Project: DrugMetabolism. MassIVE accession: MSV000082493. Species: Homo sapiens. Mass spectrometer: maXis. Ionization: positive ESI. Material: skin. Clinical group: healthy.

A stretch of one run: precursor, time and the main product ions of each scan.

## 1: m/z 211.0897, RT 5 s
up to 10% | 101.052	106.033	151.038	154.955	163.070	194.912	204.972
10 to 30% | 150.056
30 to 70% | 105.026
over 70% | 149.055

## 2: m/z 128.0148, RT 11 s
up to 10% | 81.985	82.006	84.005	85.956	86.950	86.983	87.948	88.941	102.966	103.966	104.960	104.996	105.989	111.005	112.006	117.036	118.030	123.006
10 to 30% | 84.953
30 to 70% | 110.003
over 70% | 128.015

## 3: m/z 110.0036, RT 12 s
up to 10% | 83.009	87.985	88.015	88.990	98.004	101.020	106.001	107.014
10 to 30% | 96.982
30 to 70% | 86.986	100.018	104.997	110.003
over 70% | 82.008

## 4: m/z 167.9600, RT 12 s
up to 10% | 105.957	120.976	127.018	128.016	144.999	145.031	162.004	163.043
10 to 30% | 102.965
30 to 70% | 125.982	143.992
over 70% | 84.954

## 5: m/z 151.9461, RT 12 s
up to 10% | 82.008	86.987	100.017	104.997	105.956	109.954	112.002	118.028	130.013	148.022	151.947
10 to 30% | 107.955	111.005	129.015	147.027
30 to 70% | 110.004	146.026
over 70% | 128.015

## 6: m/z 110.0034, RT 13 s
10 to 30% | 83.004	87.985	98.008	101.026
30 to 70% | 96.984	100.022	104.998
over 70% | 82.006	86.986	110.003

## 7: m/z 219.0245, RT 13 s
up to 10% | 90.973	100.066	128.019	130.994	140.022	149.006	150.011	159.011	167.019	176.031	177.986	179.039	181.047	183.003	204.050	208.039	209.047
10 to 30% | 161.025	177.006	195.016	200.043
over 70% | 219.025

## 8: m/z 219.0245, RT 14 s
up to 10% | 116.066	118.046	130.994	142.085	148.053	149.011	165.065	167.022	173.030	184.060	193.032	195.016	200.104	202.869	203.109	204.052
10 to 30% | 156.033	177.003	191.036	200.041
30 to 70% | 161.026
over 70% | 219.026

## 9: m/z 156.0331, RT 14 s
up to 10% | 83.054	85.024	101.014	111.152	112.025	114.022	117.020	119.012	124.012	127.032	129.022	133.027	135.033	141.027
10 to 30% | 126.021	130.998	147.027
30 to 70% | 110.066	111.016	120.021	149.009
over 70% | 156.033

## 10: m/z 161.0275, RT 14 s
up to 10% | 98.011	102.087	103.036	105.016	110.013	112.083	115.018	116.062	118.023	127.035	130.044	133.031	141.028	142.047	143.026	150.987	151.045	152.029	152.045	155.010
10 to 30% | 149.030
over 70% | 161.027

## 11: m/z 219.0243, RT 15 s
10 to 30% | 86.054	90.049	93.051	100.988	125.006	127.036	130.046	130.998	146.019	147.026	156.061	158.926	159.008	161.031	175.023	176.034	180.964	188.003	195.984	201.098
30 to 70% | 149.009
over 70% | 219.025

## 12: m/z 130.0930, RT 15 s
up to 10% | 83.941	84.075	86.086	100.984	101.875	102.047	113.077	119.018	128.017
over 70% | 84.038	112.081	130.092

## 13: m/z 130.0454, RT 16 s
up to 10% | 74.968	84.075	85.021	85.047	86.053	98.970	113.004	119.000	119.015	120.024	128.017
10 to 30% | 112.082
30 to 70% | 84.037
over 70% | 130.046

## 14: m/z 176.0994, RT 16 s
up to 10% | 84.036	112.071	114.047	115.080	116.067	121.029	128.019	130.046	130.093	132.024	133.093	137.022	149.007	155.025	158.078	160.077	163.021	164.030	165.035
10 to 30% | 113.065
30 to 70% | 176.100
over 70% | 159.072

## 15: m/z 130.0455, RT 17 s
up to 10% | 85.044	88.068	101.007	102.049	105.021	116.038	128.020
10 to 30% | 112.081
30 to 70% | 84.038
over 70% | 130.045

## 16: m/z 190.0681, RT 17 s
up to 10% | 128.029	147.051	155.025	156.041	157.044
10 to 30% | 84.075	98.980	99.038	102.048	112.083	130.093	143.114	149.947	167.960	172.054	183.019
30 to 70% | 100.033	126.088	190.069
over 70% | 130.045	144.062	146.041

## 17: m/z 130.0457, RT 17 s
up to 10% | 85.022	85.041	86.990	100.989	101.013	105.010	106.015	109.019	118.995	120.018	128.020
10 to 30% | 112.083
30 to 70% | 84.038
over 70% | 130.046

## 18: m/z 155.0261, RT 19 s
up to 10% | 75.005	78.995	91.032	94.994	98.009	104.024	105.015	109.036	109.095	110.969	113.992	114.014	119.131	127.033	141.022	145.018	146.995
10 to 30% | 92.007	101.012	119.012	128.982
over 70% | 128.019

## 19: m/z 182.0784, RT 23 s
up to 10% | 91.049	95.039	96.962	119.043	120.908	121.059	123.040	123.085	132.046	136.101	138.078	143.005	152.019	154.035	159.967	162.000	167.058
10 to 30% | 147.042
30 to 70% | 182.080
over 70% | 136.070	165.052

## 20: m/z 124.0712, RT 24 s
up to 10% | 96.084	105.029
over 70% | 124.071

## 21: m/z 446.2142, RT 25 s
up to 10% | 87.088	113.063	145.057	150.065	152.052	214.021	222.041	226.064	261.105	278.065	309.085	312.266	323.066	338.103	349.107	353.991	394.051
10 to 30% | 86.092	133.100	149.058	233.076
over 70% | 132.097

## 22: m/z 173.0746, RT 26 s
up to 10% | 85.023	95.039	98.062	113.956	125.958	126.052	131.950	150.011	157.045	163.033	171.070
10 to 30% | 112.068	113.066
over 70% | 173.075

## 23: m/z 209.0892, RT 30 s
up to 10% | 89.052	109.090	121.042	124.078	126.053	128.983	139.058	143.006	152.081	164.042	173.078	186.985	190.051	191.079	193.056	197.009	206.000
10 to 30% | 105.028	145.050
over 70% | 149.056	209.090

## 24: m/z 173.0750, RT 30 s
up to 10% | 84.962	95.039	96.046	115.071	130.056	137.060	138.049	141.988	145.046	149.936	153.973	154.995	155.078	156.071	156.107	169.975
10 to 30% | 130.084
30 to 70% | 112.070
over 70% | 173.076

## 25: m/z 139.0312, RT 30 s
up to 10% | 80.048	83.041	91.017	97.027	122.037
10 to 30% | 121.034
over 70% | 139.033

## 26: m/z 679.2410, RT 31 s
up to 10% | 139.032	149.056	156.070	190.068	338.113	339.114	375.113	393.009	444.939	472.477	483.236	503.612	507.677	514.954	519.168	531.988	594.117	615.782	677.100
30 to 70% | 337.103	366.141
over 70% | 365.137

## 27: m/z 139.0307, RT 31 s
up to 10% | 88.019	95.049	98.978	106.014	115.996	121.062	122.060	125.035
10 to 30% | 121.035
over 70% | 139.032

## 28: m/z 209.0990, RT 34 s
up to 10% | 130.008	130.047	139.043	141.063	144.970	149.024	151.068	160.033	165.071	167.065	174.098	190.072	205.009
10 to 30% | 105.031	163.017	192.089	202.974
over 70% | 149.057	191.077

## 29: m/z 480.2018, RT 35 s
up to 10% | 124.038	128.073	149.074	167.085	233.076	247.131	251.155	253.064	265.069	293.107	303.036	326.051	330.181	331.010	336.085	346.994	372.007
10 to 30% | 121.077	149.056	337.104
30 to 70% | 120.076
over 70% | 166.082

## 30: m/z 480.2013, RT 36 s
up to 10% | 149.055	159.044	165.851	166.035	213.973	228.977	261.104	267.045	293.183	314.107	336.178	338.132	359.071	379.132	401.041	409.074	413.972	439.023
10 to 30% | 120.079	167.089	337.105
over 70% | 166.084

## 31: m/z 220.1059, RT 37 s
up to 10% | 82.059	86.052	86.091	118.069	125.057	132.075	139.067	173.039	175.084	176.142	177.115	185.037	187.036	212.070	213.967
10 to 30% | 87.038	95.055
over 70% | 176.113

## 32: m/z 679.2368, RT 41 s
up to 10% | 330.844	339.110	364.947	374.994	409.005	409.987	447.037	458.083	466.964	467.487	475.100	484.018	487.539	496.807	524.895	532.060	532.944	614.151
10 to 30% | 337.102	338.116	366.138
over 70% | 365.136

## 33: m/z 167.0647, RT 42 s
up to 10% | 84.037	84.950	103.042	107.081	109.063	120.008	121.098	125.977	126.027	131.050	145.013	149.096	154.035
over 70% | 120.077

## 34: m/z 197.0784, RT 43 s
up to 10% | 93.929	97.982	105.029	109.060	120.075	136.068	137.056	151.035	151.070	154.083	161.018	163.043	167.032	167.063	168.060	177.051	178.092	183.908	186.076	193.031
10 to 30% | 139.066
over 70% | 197.076

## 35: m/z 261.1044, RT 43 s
up to 10% | 86.090	167.067	167.088	190.780	197.132	198.049	216.114	223.044	242.144	243.133	250.021
10 to 30% | 142.045
over 70% | 261.108

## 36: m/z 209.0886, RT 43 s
up to 10% | 117.085	123.075	124.071	148.986	149.129	151.109	153.084	182.084	184.963	191.010	191.035	192.087	193.045	200.046	207.060
10 to 30% | 105.028	116.983	121.034	172.080
30 to 70% | 149.055
over 70% | 191.079	209.089

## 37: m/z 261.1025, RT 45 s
30 to 70% | 86.052	97.023	124.074	132.097	136.065	139.066	162.064	170.042	215.048	216.079	216.121	217.136	218.029	235.074	257.013
over 70% | 116.026	142.045	195.068	244.896	249.044

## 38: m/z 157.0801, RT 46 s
up to 10% | 75.003	83.037	87.038	97.055	115.073	117.954	124.998	139.074	141.063	145.036	145.931	149.004	152.994	153.016
over 70% | 157.081

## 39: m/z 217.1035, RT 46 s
up to 10% | 114.041	123.040	126.095	129.994	135.077	140.041	140.923	156.977	157.004	159.970	176.122	181.098	184.051	193.024	197.056	199.046
10 to 30% | 205.067
30 to 70% | 105.029
over 70% | 217.104

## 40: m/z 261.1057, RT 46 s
up to 10% | 122.093	126.085	129.106	138.943	142.048	147.045	153.034	166.054	169.044	179.103	188.996	191.049	201.043	207.014	207.137	216.118	224.162	233.005	250.036
10 to 30% | 130.996	242.147
over 70% | 261.108

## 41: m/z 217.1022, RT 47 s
up to 10% | 112.969	120.962	125.090	145.007	152.035	155.155	159.981	172.939	175.972	181.053	181.098	208.084	209.028	215.056
over 70% | 217.103

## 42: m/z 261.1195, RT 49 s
30 to 70% | 96.038	147.976	165.051	183.906	184.061	191.059	207.174	215.043	224.124	233.002	237.031
over 70% | 97.022	149.017	208.050	214.138	216.124	221.059	237.064

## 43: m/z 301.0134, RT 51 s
up to 10% | 95.059	106.043	168.057	178.999	182.068	183.059	185.082	205.036	222.063	240.240	257.238	265.907	274.063	277.055	283.020	283.080	299.102	301.017
10 to 30% | 157.080	186.088	223.055
over 70% | 221.059

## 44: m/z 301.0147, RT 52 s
up to 10% | 157.080	162.072	167.083	172.071	175.070	185.082	193.125	197.008	204.033	206.025	222.058	225.144	228.007	256.117	256.891	259.047	275.123	289.087
10 to 30% | 186.087	223.055	301.016
over 70% | 221.057

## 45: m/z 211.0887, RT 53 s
up to 10% | 84.036	95.082	115.067	121.036	123.041	135.073	149.018	151.084	152.143	153.051	155.170	167.999	181.056	184.020	193.097	195.115
10 to 30% | 95.046	150.065
30 to 70% | 105.028
over 70% | 149.056

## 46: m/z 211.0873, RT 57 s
up to 10% | 100.044	128.975	155.068	164.103	165.099	178.986	191.021	192.059	197.006
10 to 30% | 195.123
30 to 70% | 105.028
over 70% | 149.055

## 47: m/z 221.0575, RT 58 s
up to 10% | 121.097	129.019	139.072	157.978	176.093	177.106	184.136	185.071	186.089	191.005	194.961	197.098	204.097	217.048
10 to 30% | 85.026	160.075	174.076	192.060
over 70% | 221.059

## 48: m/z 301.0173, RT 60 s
up to 10% | 105.028	158.020	158.071	169.064	179.135	185.080	187.102	205.033	229.070	231.085	236.078	242.075	244.090	252.046	299.117
10 to 30% | 157.078	186.088	204.030	222.056	223.052	301.018
over 70% | 221.056

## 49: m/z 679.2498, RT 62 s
up to 10% | 149.052	157.083	263.131	284.866	287.120	308.876	338.102	339.149	366.952	367.141	367.278	378.113	398.790	406.092	412.053	458.019	497.000	593.038	622.023
30 to 70% | 337.103	366.141
over 70% | 365.136

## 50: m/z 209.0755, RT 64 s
up to 10% | 94.063	139.027	149.127	154.088	181.946	188.046	191.054	194.008	194.080	203.019
10 to 30% | 105.028	184.925	189.036
over 70% | 149.056	209.077

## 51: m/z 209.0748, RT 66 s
up to 10% | 105.005	105.032	112.986	116.984	121.060	122.094	144.946	156.051	165.116	186.108	190.060
10 to 30% | 176.042	191.077
over 70% | 149.057	209.076

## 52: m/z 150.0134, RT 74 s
up to 10% | 84.953
10 to 30% | 106.032	130.026	146.037	146.054
30 to 70% | 150.010
over 70% | 105.029

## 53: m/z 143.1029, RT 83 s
up to 10% | 83.079	85.056	97.098	97.964	107.063	125.982	132.973
10 to 30% | 107.078
30 to 70% | 125.092
over 70% | 143.102

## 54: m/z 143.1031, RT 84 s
up to 10% | 83.078	88.925	101.016	107.017	115.938	123.017	125.016	125.952	127.047	129.041	140.034
10 to 30% | 85.058	97.094	107.080
over 70% | 125.093	143.102

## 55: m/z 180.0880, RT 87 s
up to 10% | 107.081	118.027	120.074	123.070	125.029	125.094	129.054	130.999	140.959	143.109	151.099	152.948	159.073	168.083	169.053
over 70% | 171.082	180.089

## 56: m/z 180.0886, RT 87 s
up to 10% | 83.075	134.058	139.033	141.060	143.103	144.105	153.071	154.053	161.063	169.962	173.046
30 to 70% | 180.089
over 70% | 171.083

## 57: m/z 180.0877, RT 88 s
up to 10% | 125.093	126.047	132.956	140.061	143.084	143.101	144.056	144.107	147.036	148.027	158.968	168.072	173.053	177.040
10 to 30% | 162.073
over 70% | 171.083	180.089

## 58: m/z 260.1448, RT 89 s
up to 10% | 83.080	84.038	86.088	132.100	162.077	173.809	177.093	187.980	199.061	205.974	217.020	217.077	228.010	253.134
10 to 30% | 181.086	191.056	198.109	243.013
30 to 70% | 125.092	143.103	171.081
over 70% | 180.088

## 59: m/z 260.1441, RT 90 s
up to 10% | 85.053	86.090	105.025	143.076	162.077	175.975	204.117	213.048	214.138	216.935	217.070	217.114	231.070	232.027	242.997	243.032	253.084
10 to 30% | 132.095	143.102	181.090
30 to 70% | 171.081
over 70% | 180.088

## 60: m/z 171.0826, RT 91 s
up to 10% | 102.940	106.073	125.094	127.033	128.012	141.069	153.062	159.080	162.078
10 to 30% | 153.088
over 70% | 171.082
